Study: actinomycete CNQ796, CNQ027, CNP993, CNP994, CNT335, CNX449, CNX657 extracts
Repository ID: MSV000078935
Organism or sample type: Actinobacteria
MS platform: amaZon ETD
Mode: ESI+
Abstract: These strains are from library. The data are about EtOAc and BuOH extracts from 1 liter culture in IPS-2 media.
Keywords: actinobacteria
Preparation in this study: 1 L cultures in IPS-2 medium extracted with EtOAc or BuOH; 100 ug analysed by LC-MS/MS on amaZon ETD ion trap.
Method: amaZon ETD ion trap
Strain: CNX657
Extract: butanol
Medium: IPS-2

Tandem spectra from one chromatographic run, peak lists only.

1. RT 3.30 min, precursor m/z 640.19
303.26 28
337.33 25
359.30 100
360.37 25
434.82 28
436.82 21
502.85 34
504.87 38
570.76 46
572.84 39

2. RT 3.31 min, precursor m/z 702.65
362.94 25
430.92 90
431.91 7
498.86 29
565.80 6
566.85 100
567.78 7
632.81 7
633.84 9
634.89 39

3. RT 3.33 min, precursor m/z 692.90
352.95 21
420.93 71
422.90 14
430.93 29
488.88 33
551.57 32
556.85 100
558.85 23
624.82 87
626.82 16

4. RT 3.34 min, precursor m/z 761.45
420.87 16
488.83 32
556.78 24
558.88 13
623.77 15
624.81 88
625.75 9
626.83 29
692.83 100
694.83 26

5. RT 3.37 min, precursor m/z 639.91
303.29 39
337.32 44
359.23 100
360.27 28
434.81 23
436.86 38
508.51 19
570.66 51
572.67 38
625.17 17

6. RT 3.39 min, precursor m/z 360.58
217.06 32
227.01 32
292.88 41
293.91 100
303.01 27
318.84 38
320.87 37
341.26 83
341.77 31
352.15 31

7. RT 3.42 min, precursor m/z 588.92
460.86 25
537.63 45
542.88 31
543.95 25
557.36 26
569.53 25
570.52 100
570.83 29
571.62 28
576.38 26

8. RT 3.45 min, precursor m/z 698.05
360.36 100
361.35 18
424.85 7
524.50 7
639.57 10
652.64 7
673.14 8
679.46 7
680.84 10
687.38 9

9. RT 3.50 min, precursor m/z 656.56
543.68 57
588.70 100
621.55 65
626.50 67
629.35 54
631.38 85
637.22 77
638.37 64
646.12 94
648.51 77

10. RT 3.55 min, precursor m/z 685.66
349.04 100
359.06 50
531.23 84
649.38 63
660.51 53
667.40 71
669.60 49
674.01 63
676.71 52
683.53 49

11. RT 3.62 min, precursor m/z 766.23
410.13 31
685.51 39
706.69 49
709.51 57
728.63 55
734.88 100
735.88 83
752.63 83
754.88 62
755.51 43

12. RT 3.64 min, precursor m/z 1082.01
901.76 34
949.25 35
978.63 44
1009.51 35
1011.26 71
1034.76 68
1051.26 44
1054.26 36
1057.51 100
1057.88 37

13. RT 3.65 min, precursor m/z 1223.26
716.02 3
878.07 16
878.27 2
1040.08 41
1040.28 6
1041.15 3
1222.94 100
1223.16 43

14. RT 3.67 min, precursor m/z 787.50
610.38 45
664.13 34
673.58 45
706.51 38
728.63 38
751.01 100
752.41 79
754.88 64
768.46 60
769.58 53

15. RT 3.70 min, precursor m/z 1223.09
716.05 3
878.09 13
878.32 2
879.06 3
1040.08 43
1040.30 7
1041.10 5
1041.31 2
1222.86 100
1223.11 46

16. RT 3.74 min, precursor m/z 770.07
535.01 74
662.38 45
699.63 46
715.51 49
716.41 52
726.39 58
727.63 58
735.39 52
760.76 47
761.51 100

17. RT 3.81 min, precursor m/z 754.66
394.63 47
671.38 48
704.01 100
706.53 48
708.59 59
712.56 42
719.49 63
737.59 80
743.51 49
752.51 42

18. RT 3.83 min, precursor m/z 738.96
460.88 44
536.14 43
567.76 39
602.01 83
701.59 40
704.63 61
711.13 99
712.63 41
721.63 100
726.51 99

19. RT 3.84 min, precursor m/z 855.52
568.26 52
762.88 100
798.38 48
820.76 71
826.16 42
828.69 44
835.01 69
835.45 49
836.68 47
845.50 61

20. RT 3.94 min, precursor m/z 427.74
209.11 56
341.10 49
354.26 50
359.01 42
373.84 44
391.50 42
394.88 47
408.99 52
411.30 39
416.88 100

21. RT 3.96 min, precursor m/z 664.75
419.63 41
495.33 42
551.37 95
552.29 30
607.46 100
646.10 32
648.65 30
653.01 44
655.58 66
656.56 66

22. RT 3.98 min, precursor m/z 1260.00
1006.25 18
1039.88 39
1076.13 17
1115.51 16
1152.38 27
1182.26 44
1193.38 18
1219.14 23
1257.12 49
1258.00 100

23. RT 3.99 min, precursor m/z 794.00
667.76 50
729.27 49
741.39 64
747.26 71
750.01 61
752.24 78
753.88 100
757.91 51
770.13 66
777.38 52

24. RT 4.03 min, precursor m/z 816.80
285.01 17
299.13 10
355.10 100
355.31 13
356.03 25
357.00 19
360.01 10
577.17 12
796.60 13
797.44 10

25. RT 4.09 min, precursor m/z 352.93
199.25 2
239.22 3
260.38 3
324.98 4
326.51 2
329.34 100
329.61 12
330.33 15
331.50 7
334.81 4

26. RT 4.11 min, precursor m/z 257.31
103.62 31
211.00 36
212.16 38
215.88 27
233.14 29
234.00 39
238.16 100
238.38 33
239.01 56
241.13 47

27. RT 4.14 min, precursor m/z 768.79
668.88 100
676.65 92
707.75 58
720.45 54
730.47 70
732.38 86
748.08 95
748.57 54
749.44 90
750.73 87

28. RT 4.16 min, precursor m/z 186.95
109.60 23
115.40 55
127.53 56
129.21 25
136.24 60
146.21 41
164.15 100
167.50 33
167.77 23
169.29 87

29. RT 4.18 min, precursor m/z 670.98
356.13 26
429.12 52
431.13 100
432.15 50
604.63 35
617.01 26
637.00 47
639.13 36
651.69 27
662.51 37

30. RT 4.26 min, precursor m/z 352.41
237.26 4
309.26 4
329.37 100
329.57 10
330.38 21
330.65 7
331.45 6
333.08 7
342.78 6
352.63 3

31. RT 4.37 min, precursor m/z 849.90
632.51 36
666.72 38
679.88 34
690.51 34
745.63 37
752.13 48
811.31 100
817.01 37
836.01 48
839.38 74

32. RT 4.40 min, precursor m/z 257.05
103.38 30
145.51 37
187.35 43
211.48 31
213.26 32
215.15 28
217.13 40
238.05 100
238.38 30
239.05 52

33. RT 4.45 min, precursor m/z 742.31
283.14 24
299.13 100
307.14 22
355.04 18
429.08 77
503.15 91
504.14 54
505.88 20
519.01 21
678.41 21

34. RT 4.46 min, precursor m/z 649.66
429.12 47
526.88 31
544.63 32
568.38 45
582.26 39
601.63 46
630.82 48
635.13 100
637.89 50
640.01 83

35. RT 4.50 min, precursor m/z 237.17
193.14 11
196.04 15
214.04 100
215.10 23
215.96 18
219.42 13
219.99 21
221.14 24
221.91 12
236.92 32

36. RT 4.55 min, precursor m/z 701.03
592.26 34
617.01 34
627.63 100
654.65 36
658.51 50
663.72 43
666.56 41
672.63 53
684.87 89
688.51 57

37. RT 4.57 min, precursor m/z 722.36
606.38 39
635.46 42
636.54 34
640.76 36
673.02 26
685.70 27
688.51 36
705.55 100
706.36 53
714.38 99

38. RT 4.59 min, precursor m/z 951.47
823.50 20
861.02 40
864.38 21
894.93 26
904.19 26
909.64 33
910.63 100
931.27 26
931.65 20
936.26 84

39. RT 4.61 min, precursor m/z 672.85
575.76 64
606.01 50
618.53 53
627.81 72
635.80 50
637.55 60
644.63 56
650.91 100
651.63 53
654.97 57

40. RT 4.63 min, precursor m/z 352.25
309.41 6
329.36 100
329.57 31
330.38 26
330.67 9
332.64 9
335.07 7
335.89 5
343.59 5
351.89 6

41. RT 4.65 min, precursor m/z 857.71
403.01 44
731.26 50
742.26 51
742.88 62
758.63 43
787.38 51
792.01 48
794.51 56
801.45 50
839.38 100

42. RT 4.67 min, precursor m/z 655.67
539.01 81
588.51 87
594.75 69
601.63 80
609.63 62
614.61 65
617.26 68
636.16 70
637.74 61
638.46 100

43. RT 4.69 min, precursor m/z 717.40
404.01 46
466.26 42
577.26 40
655.76 64
657.58 44
659.63 64
679.63 53
680.66 100
698.28 41
700.62 50

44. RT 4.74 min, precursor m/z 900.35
682.88 29
783.26 75
795.26 28
817.76 100
818.76 44
824.89 27
826.48 42
873.63 60
881.87 49
888.75 45

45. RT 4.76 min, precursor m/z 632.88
520.26 77
530.22 61
577.87 58
581.88 55
590.61 64
598.64 58
609.51 69
610.94 97
613.28 82
615.02 100

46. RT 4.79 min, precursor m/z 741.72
299.14 100
300.03 23
355.10 24
429.13 28
430.02 38
503.09 71
653.48 22
679.14 24
687.78 23
715.13 32

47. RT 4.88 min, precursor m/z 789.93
659.25 62
673.63 42
677.76 100
721.38 42
729.26 49
743.65 96
751.51 44
754.63 67
778.76 58
787.63 44

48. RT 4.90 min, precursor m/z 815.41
299.13 29
355.08 100
355.27 29
356.08 35
503.00 21
637.01 17
731.51 16
753.00 16
783.26 48
798.31 21

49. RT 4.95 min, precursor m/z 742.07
283.10 23
299.10 79
299.96 23
429.09 47
430.10 25
503.09 100
504.08 23
639.50 19
703.38 22
725.63 27

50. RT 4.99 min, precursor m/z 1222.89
716.03 4
878.08 17
878.30 2
879.02 2
1040.11 38
1040.32 5
1041.11 3
1222.86 100
1223.13 38

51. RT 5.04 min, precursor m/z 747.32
491.26 44
520.26 59
648.76 43
663.51 66
677.53 100
678.41 67
679.61 46
693.51 41
729.70 46
747.56 55

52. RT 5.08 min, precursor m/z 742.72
299.04 80
300.16 24
355.10 39
429.12 33
431.16 23
502.47 22
503.13 100
504.17 29
654.24 23
697.76 22

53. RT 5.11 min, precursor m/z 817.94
269.04 33
286.00 27
299.12 44
355.09 100
356.10 91
356.38 23
356.99 76
503.03 59
696.51 23
790.26 36

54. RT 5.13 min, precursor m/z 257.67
159.35 74
163.56 69
187.35 92
203.38 75
213.01 74
230.17 100
239.31 68
239.72 65
240.20 96
241.32 68

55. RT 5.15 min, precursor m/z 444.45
359.03 21
409.31 27
413.63 25
422.55 16
423.02 18
425.79 24
427.26 33
429.01 100
429.42 17
430.06 20

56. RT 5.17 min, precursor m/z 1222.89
715.98 2
878.07 14
879.19 2
1040.10 41
1040.31 9
1041.08 4
1222.91 100
1223.16 38

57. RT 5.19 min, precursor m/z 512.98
203.28 22
297.01 26
319.13 27
424.02 30
437.84 32
452.85 30
455.76 29
456.75 22
493.53 100
494.70 40

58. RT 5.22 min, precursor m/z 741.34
281.10 21
283.04 21
299.04 100
429.08 85
503.08 47
640.75 21
666.63 20
693.38 17
721.63 18
730.63 20

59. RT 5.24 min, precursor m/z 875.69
539.38 40
800.51 41
820.75 46
828.63 100
837.67 61
842.51 39
850.76 79
851.75 77
856.63 88
857.70 76

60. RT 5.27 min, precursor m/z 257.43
103.41 28
113.40 29
153.27 40
177.50 39
187.28 39
204.38 39
219.40 30
239.03 100
240.15 37
241.20 43
